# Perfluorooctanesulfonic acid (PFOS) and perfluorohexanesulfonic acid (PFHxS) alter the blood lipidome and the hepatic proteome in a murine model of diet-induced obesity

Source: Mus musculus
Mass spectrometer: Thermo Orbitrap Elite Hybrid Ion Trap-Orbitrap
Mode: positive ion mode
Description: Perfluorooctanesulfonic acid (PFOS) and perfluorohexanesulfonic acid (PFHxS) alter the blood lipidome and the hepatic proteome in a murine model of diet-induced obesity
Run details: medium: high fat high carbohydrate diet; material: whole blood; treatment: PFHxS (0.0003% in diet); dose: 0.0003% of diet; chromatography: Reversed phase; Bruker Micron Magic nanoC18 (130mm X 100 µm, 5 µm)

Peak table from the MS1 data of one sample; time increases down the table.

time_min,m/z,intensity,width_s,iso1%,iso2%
43.36,1223.342,3.3e3,12,-,-
43.36,429.481,3.3e3,26,-,-
43.36,428.484,3.3e3,35,-,-
43.36,593.597,3.3e3,12,-,-
43.36,908.237,3.3e3,18,-,-
43.36,771.077,3.2e3,60,-,-
43.36,909.237,3.2e3,60,-,-
43.36,553.017,3.1e3,62,-,-
43.36,684.007,3.1e3,61,-,-
43.36,355.376,3.0e3,102,-,-
43.36,429.730,3.0e3,31,-,-
43.36,876.179,3.0e3,31,-,-
43.36,927.267,2.9e3,16,-,-
43.36,596.136,2.9e3,41,-,-
43.36,784.583,2.8e3,12,-,-
43.36,355.364,2.8e3,35,-,-
43.36,367.336,2.8e3,9,-,-
43.36,517.122,2.7e3,42,-,-
43.36,457.120,2.6e3,51,-,-
43.36,913.192,2.6e3,43,-,-
43.36,492.035,2.6e3,30,-,-
43.36,952.215,2.6e3,43,-,-
43.36,429.618,2.5e3,27,-,-
43.36,494.049,2.4e3,48,-,-
43.36,485.114,2.4e3,29,-,-
43.36,693.153,2.4e3,70,-,-
43.36,429.675,2.4e3,70,-,-
43.36,861.126,2.4e3,20,-,-
43.36,473.023,2.3e3,53,-,-
43.36,803.179,2.3e3,48,-,-
43.36,1075.305,2.3e3,87,-,-
43.36,477.037,2.2e3,19,-,-
43.36,428.687,2.2e3,58,-,-
43.36,354.549,2.2e3,24,-,-
43.36,773.075,2.2e3,29,-,-
43.36,429.628,2.1e3,62,-,-
43.36,428.657,2.1e3,21,-,-
43.36,656.120,2.0e3,33,-,-
43.36,803.158,2.0e3,37,-,-
43.43,355.342,2.0e3,31,-,-
43.47,427.924,6.8e3,72,-,-
43.47,355.454,4.0e3,46,-,-
43.47,354.687,3.3e3,94,-,-
43.47,428.582,2.3e3,71,-,-
43.47,355.354,1.9e3,28,-,-
43.47,777.231,1.3e3,60,-,-
43.54,354.764,2.7e3,80,-,-
43.54,429.452,2.2e3,28,-,-
43.54,458.971,1.8e3,46,-,-
43.60,354.636,3.3e3,49,-,-
43.60,354.781,2.1e3,99,-,-
43.64,354.193,7.5e3,70,-,-
43.64,354.706,4.7e3,35,-,-
43.64,354.627,4.1e3,45,-,-
43.64,355.501,2.9e3,41,-,-
43.64,429.590,2.4e3,52,-,-
43.71,383.331,1.2e4,56,30,-
43.71,453.140,1.1e4,14,-,-
43.71,355.334,7.7e3,25,-,-
43.71,429.439,5.4e3,27,-,-
43.71,365.320,5.1e3,39,-,-
43.71,1023.237,3.9e3,43,-,-
43.71,428.744,3.7e3,28,-,-
43.71,354.725,3.2e3,45,-,-
43.71,597.151,3.2e3,28,-,-
43.71,428.734,3.2e3,50,-,-
43.71,428.521,2.9e3,25,-,-
43.71,858.184,2.8e3,31,-,-
43.71,354.791,2.8e3,35,-,-
43.71,785.129,2.6e3,60,-,-
43.71,835.237,2.6e3,77,-,-
43.71,429.526,2.6e3,49,-,-
43.71,355.506,2.5e3,29,-,-
43.71,428.508,2.4e3,42,-,-
43.71,404.944,2.3e3,58,-,-
43.71,840.440,2.1e3,21,-,-
43.71,429.548,2.0e3,30,-,-
43.71,728.160,1.9e3,19,-,-
43.71,428.716,1.9e3,25,-,-
43.78,355.350,2.7e3,42,-,-
43.78,355.422,2.7e3,77,-,-
43.78,513.142,1.8e3,27,-,-
43.89,1408.364,2.5e3,72,-,-
43.89,477.036,2.2e3,50,-,-
43.95,411.097,4.1e3,22,-,-
43.95,768.153,2.8e3,27,-,-
43.95,784.185,2.7e3,40,-,-
43.95,492.034,2.5e3,24,-,-
43.95,726.211,2.3e3,84,-,-
43.95,910.236,2.2e3,35,-,-
43.95,933.221,1.6e3,27,-,-
43.95,1223.343,1.5e3,21,-,-
44.00,603.156,4.4e3,57,-,-
44.00,383.102,3.8e3,72,-,-
44.00,354.715,3.6e3,24,-,-
44.00,429.792,3.6e3,50,-,-
44.00,601.308,3.5e3,21,-,-
44.00,403.018,3.2e3,169,-,-
44.00,802.160,3.0e3,52,-,-
44.00,471.135,2.8e3,56,-,-
